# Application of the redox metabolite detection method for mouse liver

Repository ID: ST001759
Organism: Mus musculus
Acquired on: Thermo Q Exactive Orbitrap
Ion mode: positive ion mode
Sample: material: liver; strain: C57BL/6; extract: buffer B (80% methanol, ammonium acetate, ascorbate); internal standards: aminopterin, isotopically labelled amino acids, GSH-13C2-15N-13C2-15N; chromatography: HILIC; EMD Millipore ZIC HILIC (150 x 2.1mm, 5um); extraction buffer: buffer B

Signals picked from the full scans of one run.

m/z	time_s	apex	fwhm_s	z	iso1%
154.086	302	2.7e4	39	-	-
180.159	302	2.3e4	14	-	-
143.040	303	2.9e4	21	-	-
322.106	305	1.3e5	23	-	-
254.125	305	7.3e4	20	-	-
253.180	305	3.4e4	95	-	-
626.534	305	3.0e4	9	-	-
766.689	305	2.7e4	15	-	-
240.180	305	2.7e4	24	-	-
74.097	306	8.0e4	35	-	-
710.628	306	3.1e4	17	-	-
425.364	306	2.6e4	21	-	-
372.319	306	2.6e4	12	-	-
408.272	308	9.9e4	226	-	-
130.123	308	5.6e4	20	-	-
205.118	308	3.6e4	26	-	-
193.002	308	2.5e4	29	-	-
135.081	308	2.4e4	15	-	-
436.304	308	2.3e4	12	-	-
253.117	309	4.3e4	21	-	-
99.055	309	3.4e4	68	-	-
336.105	309	3.2e4	47	-	-
372.186	309	2.9e4	20	-	-
439.382	309	2.8e4	27	-	-
170.118	309	2.6e4	8	-	-
174.112	309	2.4e4	11	-	-
429.132	309	2.4e4	11	-	-
138.043	311	1.6e5	20	-	-
783.572	311	1.5e5	6	-	-
148.060	311	8.2e4	38	-	-
137.041	311	5.5e4	15	-	-
834.599	311	4.6e4	12	-	-
764.522	311	4.2e4	15	-	-
735.571	311	3.5e4	9	-	-
426.209	311	3.5e4	17	-	-
369.351	311	3.3e4	18	-	-
173.154	311	3.2e4	50	-	-
766.532	311	3.0e4	14	-	-
197.154	311	2.9e4	17	-	-
346.310	311	2.6e4	14	-	-
685.202	311	2.5e4	23	-	-
143.154	312	8.1e4	60	-	-
137.040	312	6.7e4	18	-	-
175.133	312	2.6e4	14	-	-
202.922	312	2.5e4	15	-	-
933.863	312	2.2e4	11	-	-
234.149	312	2.1e4	18	-	-
245.998	314	6.0e4	21	-	-
186.149	314	4.7e4	122	-	-
153.091	314	3.7e4	119	-	-
141.091	314	3.5e4	158	-	-
155.118	314	3.1e4	56	-	-
616.477	314	3.1e4	39	-	-
277.237	314	2.8e4	32	-	-
303.071	315	9.4e4	20	-	-
183.107	315	4.9e4	20	-	-
75.094	315	2.9e4	24	-	-
144.175	315	2.8e4	14	-	-
329.159	315	2.7e4	30	-	-
370.431	315	2.7e4	23	-	-
483.408	315	2.5e4	9	-	-
175.002	317	1.5e5	23	-	-
295.066	317	1.1e5	17	-	-
137.051	317	6.2e4	11	-	-
200.054	317	3.7e4	26	-	-
658.509	317	2.3e4	14	-	-
244.111	318	4.8e4	18	-	-
168.946	318	3.9e4	27	-	-
186.185	318	3.8e4	130	-	-
181.010	318	3.7e4	15	-	-
112.051	318	3.5e4	20	-	-
332.005	318	3.3e4	33	-	-
405.300	318	3.2e4	27	-	-
220.133	318	3.0e4	38	-	-
121.028	318	2.5e4	15	-	-
907.769	318	2.4e4	11	-	-
274.910	318	2.4e4	6	-	-
160.025	318	2.3e4	9	-	-
376.305	318	2.1e4	15	-	-
200.165	320	4.6e4	381	-	-
411.179	320	2.0e4	14	-	-
228.098	321	8.1e4	24	-	-
177.055	321	3.8e4	131	-	-
236.113	321	3.1e4	21	-	-
200.128	321	2.9e4	15	-	-
247.092	321	2.8e4	14	-	-
929.834	321	2.3e4	24	-	-
166.108	321	2.2e4	14	-	-
688.155	323	7.5e4	26	-	-
183.102	323	4.1e4	98	-	-
229.235	323	3.9e4	86	-	-
142.086	323	3.7e4	30	-	-
141.139	323	2.7e4	15	-	-
229.086	323	2.6e4	11	-	-
200.201	323	2.4e4	27	-	-
193.159	323	2.4e4	6	-	-
416.214	323	2.4e4	9	-	-
444.308	325	3.4e4	45	-	-
173.092	326	1.9e5	20	-	-
111.055	326	7.0e4	24	-	-
124.039	326	2.9e4	60	-	-
864.797	326	2.8e4	23	-	-
240.180	326	2.8e4	11	-	-
252.189	326	2.4e4	12	-	-
238.180	326	2.4e4	18	-	-
330.079	328	4.6e4	17	-	-
139.075	328	3.0e4	21	-	-
88.022	328	2.6e4	33	-	-
272.258	328	2.0e4	12	-	-
293.174	328	1.9e4	12	-	-
144.096	329	5.4e4	11	-	-
129.066	329	5.1e4	29	-	-
261.121	329	3.9e4	41	-	-
209.092	329	3.8e4	17	-	-
144.107	331	4.0e4	14	-	-
256.097	331	3.0e4	18	-	-
509.324	331	2.9e4	11	-	-
168.077	332	1.1e5	20	-	-
176.066	332	1.0e5	21	-	-
416.373	332	1.0e5	230	-	-
144.096	332	7.1e4	17	-	-
319.284	332	3.1e4	45	-	-
549.413	332	2.9e4	26	-	-
308.097	332	2.8e4	15	-	-
181.122	332	2.8e4	26	-	-
293.196	332	2.7e4	23	-	-
180.159	332	2.6e4	30	-	-
143.040	332	2.4e4	18	-	-
557.246	332	2.4e4	8	-	-
287.222	332	2.2e4	12	-	-
216.058	334	7.1e4	24	-	-
74.099	334	4.8e4	11	-	-
145.099	334	3.5e4	12	-	-
158.190	334	3.1e4	44	-	-
229.199	334	2.9e4	30	-	-
346.310	334	2.8e4	9	-	-
445.120	334	2.2e4	15	-	-
187.133	334	2.1e4	14	-	-
230.175	334	2.0e4	14	-	-
316.188	335	2.5e4	12	-	-
217.068	337	7.6e4	17	-	-
537.355	337	2.5e4	23	-	-
186.160	337	2.3e4	20	-	-
207.080	338	4.4e4	23	-	-
185.092	338	3.0e4	18	-	-
142.086	338	2.4e4	11	-	-
478.389	338	2.1e4	8	-	-
156.077	340	5.7e4	33	-	-
110.071	340	3.5e4	15	-	-
185.117	340	3.2e4	39	-	-
152.082	340	2.7e4	12	-	-
232.129	341	3.4e4	15	-	-
768.551	341	3.2e4	11	-	-
787.667	341	2.8e4	15	-	-
220.133	341	2.5e4	9	-	-
197.154	341	2.4e4	9	-	-
241.079	343	5.2e4	20	-	-
208.191	343	4.6e4	125	-	-
411.108	343	3.3e4	14	-	-
215.103	343	3.0e4	18	-	-
304.899	343	2.6e4	9	-	-
283.129	343	2.4e4	11	-	-
206.040	344	2.7e4	12	-	-
222.043	346	3.6e4	20	-	-
173.154	346	3.4e4	26	-	-
233.113	346	3.2e4	15	-	-
152.071	346	3.2e4	17	-	-
141.051	346	2.6e4	48	-	-
362.217	347	1.6e5	20	-	-
85.028	347	1.4e5	11	-	-
322.295	347	9.2e4	265	-	-
240.142	347	5.6e4	43	-	-
233.174	347	3.8e4	95	-	-
852.177	347	3.1e4	10	-	-
220.178	347	2.8e4	35	-	-
168.946	347	2.8e4	14	-	-
202.119	349	1.5e5	24	-	-
186.112	349	8.7e4	20	-	-
137.040	349	7.8e4	12	-	-
76.076	349	6.9e4	12	-	-
234.918	349	6.6e4	50	-	-
327.078	349	6.3e4	267	-	-
455.163	349	5.5e4	18	-	-
355.284	349	5.3e4	158	-	-
463.147	349	5.2e4	74	-	-
357.187	349	5.0e4	12	-	-
170.165	349	4.4e4	112	-	-
244.933	349	4.0e4	71	-	-
665.465	349	3.5e4	86	-	-
229.199	349	3.3e4	14	-	-
376.305	349	3.1e4	11	-	-
116.071	350	7.4e4	21	-	-
432.087	350	6.4e4	18	-	-
117.102	350	6.4e4	212	-	-
360.977	350	4.9e4	184	-	-
464.144	350	3.6e4	18	-	-
202.922	350	3.0e4	11	-	-
338.341	350	2.7e4	39	-	-
127.112	350	2.4e4	35	-	-
205.121	352	1.5e5	12	-	-
560.153	352	7.6e4	15	-	-
373.061	352	5.0e4	18	-	-
203.184	352	4.5e4	164	-	-
259.092	352	3.9e4	26	-	-
247.227	352	3.6e4	68	-	-
124.059	352	3.1e4	12	-	-
332.096	353	1.8e5	21	-	-
145.050	353	1.4e5	24	-	-
270.084	353	5.3e4	18	-	-
422.338	353	5.0e4	270	-	-
432.238	353	4.9e4	127	-	-
322.910	353	4.6e4	51	-	-
198.113	353	4.1e4	89	-	-
136.076	353	3.5e4	10	-	-
135.080	353	2.9e4	27	-	-
142.069	355	7.0e4	12	-	-
188.092	355	6.5e4	21	-	-
159.157	355	4.2e4	72	-	-
115.075	355	3.9e4	35	-	-
280.105	355	3.7e4	98	-	-
138.054	355	3.2e4	10	-	-
129.139	355	3.0e4	13	-	-
415.211	356	1.0e5	206	-	-
102.091	356	8.9e4	33	-	-
342.177	356	7.5e4	22	-	-
148.025	356	6.9e4	265	-	-
336.310	356	6.3e4	257	-	-
708.486	356	6.1e4	19	-	-
122.060	356	4.7e4	7	-	-
74.060	356	4.7e4	12	-	-
195.088	356	4.5e4	169	-	-
654.565	356	4.5e4	15	-	-
231.097	356	4.3e4	16	-	-
419.016	356	4.3e4	9	-	-
357.283	356	4.2e4	123	-	-
252.123	356	4.0e4	133	-	-
232.169	356	4.0e4	115	-	-
359.103	358	1.6e5	18	-	-
205.121	358	1.0e5	6	-	-
372.066	358	7.5e4	227	-	-
550.217	358	3.9e4	21	-	-
358.201	358	3.9e4	6	-	-
178.036	358	3.8e4	143	-	-
157.134	358	3.8e4	10	-	-
127.073	359	5.2e4	18	-	-
103.955	359	4.1e4	24	-	-
278.269	359	3.6e4	115	-	-
321.201	361	1.8e5	15	-	-
315.149	361	6.8e4	21	-	-
421.322	361	4.9e4	19	-	-
92.110	362	8.6e4	19	-	-
400.305	362	6.2e4	34	-	-
326.378	362	4.4e4	42	-	-
175.133	362	3.7e4	41	-	-
252.159	362	3.2e4	57	-	-
497.133	364	1.1e5	19	-	-
131.053	364	9.7e4	19	-	-
399.346	364	7.6e4	33	-	-
150.027	364	5.7e4	24	-	-
448.350	364	3.6e4	152	-	-
176.139	365	7.4e4	25	-	-
143.082	365	7.4e4	24	-	-
233.051	365	5.5e4	18	-	-
101.060	365	5.2e4	31	-	-
104.053	367	8.1e4	19	-	-
810.599	367	5.2e4	30	-	-
191.175	367	5.1e4	9	-	-
74.060	367	4.1e4	113	-	-
206.067	367	3.7e4	104	-	-
119.093	368	1.4e5	16	-	-
84.044	368	1.0e5	21	-	-
358.980	368	8.3e4	66	-	-
570.457	368	6.8e4	21	-	-
156.138	368	6.5e4	134	-	-
116.107	368	5.1e4	22	-	-
684.202	368	5.0e4	267	-	-
144.081	368	4.2e4	12	-	-
408.368	368	4.2e4	29	-	-
183.102	368	4.1e4	89	-	-
146.060	370	6.2e4	13	-	-
288.191	370	5.9e4	10	-	-
186.149	370	4.9e4	13	-	-
99.080	370	4.9e4	30	-	-
170.970	370	4.4e4	18	-	-
684.612	370	3.9e4	41	-	-
159.092	370	3.6e4	16	-	-
261.242	371	8.8e4	280	-	-
102.055	371	8.2e4	27	-	-
147.076	371	6.8e4	13	-	-
472.339	371	6.5e4	19	-	-
249.061	371	6.1e4	24	-	-
239.103	371	4.3e4	36	-	-
252.123	371	4.2e4	39	-	-
354.285	371	4.2e4	48	-	-
489.361	371	3.7e4	20	-	-
173.119	371	3.7e4	12	-	-
254.985	373	1.7e5	20	-	-
171.076	373	1.6e5	16	-	-
129.066	373	1.2e5	19	-	-
248.977	373	7.6e4	19	-	-
118.071	373	7.6e4	6	-	-
237.170	373	4.1e4	47	-	-
155.054	374	5.2e4	16	-	-
656.582	374	4.5e4	69	-	-
203.184	374	4.4e4	38	-	-
149.060	374	4.3e4	48	-	-
533.387	374	4.0e4	131	-	-
452.394	374	3.1e4	44	-	-
114.055	376	4.5e4	24	-	-
556.441	376	4.4e4	145	-	-
364.342	376	4.2e4	100	-	-
173.056	376	4.1e4	12	-	-
878.812	376	3.7e4	36	-	-
404.236	376	3.7e4	78	-	-
436.304	376	3.4e4	12	-	-
877.802	376	3.3e4	41	-	-
752.514	376	3.2e4	33	-	-
346.310	376	2.8e4	18	-	-
220.199	376	2.6e4	32	-	-
308.279	377	4.8e4	65	-	-
265.180	377	4.4e4	158	-	-
217.107	377	3.6e4	48	-	-
354.124	377	2.7e4	35	-	-
138.091	379	3.7e4	18	-	-
218.139	379	2.3e4	15	-	-
850.782	380	3.2e4	50	-	-
161.092	380	3.0e4	12	-	-
305.303	380	2.9e4	65	-	-
496.340	382	5.8e4	9	-	-
316.175	382	4.9e4	20	-	-
120.066	382	4.6e4	29	-	-
477.398	382	3.6e4	47	-	-
614.483	382	3.3e4	51	-	-
277.179	382	3.3e4	14	-	-
557.246	382	2.6e4	11	-	-
370.432	382	2.5e4	14	-	-
496.420	382	2.4e4	9	-	-
127.112	382	2.4e4	11	-	-
154.086	382	2.1e4	8	-	-
388.342	382	2.0e4	9	-	-
162.113	383	8.7e4	18	-	-
203.103	383	7.2e4	17	-	-
577.413	383	4.6e4	27	-	-
355.117	383	3.3e4	62	-	-
712.643	383	2.3e4	20	-	-
364.136	385	3.9e4	107	-	-
337.143	385	2.6e4	11	-	-
300.201	385	2.0e4	23	-	-
201.087	386	9.7e4	21	-	-
176.128	386	3.3e4	23	-	-
218.113	388	1.1e5	18	-	-
295.129	388	7.3e4	21	-	-
111.055	388	6.6e4	24	-	-
159.077	388	6.1e4	17	-	-
138.061	388	3.8e4	14	-	-
372.319	388	2.4e4	20	-	-
425.364	388	2.1e4	11	-	-
129.139	389	4.1e4	42	-	-
226.098	389	2.8e4	32	-	-
405.300	389	2.6e4	20	-	-
106.086	389	2.4e4	9	-	-
125.107	389	2.1e4	15	-	-
322.910	391	4.3e4	53	-	-
168.123	391	3.7e4	101	-	-
304.899	391	3.5e4	48	-	-
186.076	391	2.8e4	17	-	-
116.071	391	2.7e4	18	-	-
249.206	391	2.5e4	20	-	-
580.322	391	2.5e4	20	-	-
141.139	391	2.0e4	12	-	-
209.154	392	6.8e4	160	-	-
838.163	392	6.5e4	26	-	-
112.051	392	5.0e4	23	-	-
244.093	392	4.8e4	20	-	-
124.059	392	3.1e4	15	-	-
822.752	392	2.9e4	33	-	-
333.300	392	2.6e4	21	-	-
600.468	392	2.3e4	12	-	-
266.075	394	3.8e4	21	-	-
874.783	394	2.6e4	36	-	-
848.769	394	2.2e4	11	-	-
205.118	395	9.3e4	18	-	-
274.910	395	4.4e4	54	-	-
222.098	395	3.3e4	60	-	-
99.055	395	2.7e4	24	-	-
658.509	395	2.4e4	21	-	-
306.191	395	2.3e4	15	-	-
436.304	395	2.2e4	8	-	-
280.105	397	3.0e4	45	-	-
170.118	397	2.4e4	18	-	-
473.102	397	2.4e4	14	-	-
510.311	397	2.0e4	12	-	-
229.155	398	9.0e4	18	-	-
191.103	398	4.5e4	21	-	-
141.066	398	3.9e4	35	-	-
252.159	398	3.4e4	148	-	-
489.361	398	3.1e4	12	-	-
103.956	398	2.8e4	81	-	-
234.149	398	2.3e4	29	-	-
344.228	398	2.1e4	9	-	-
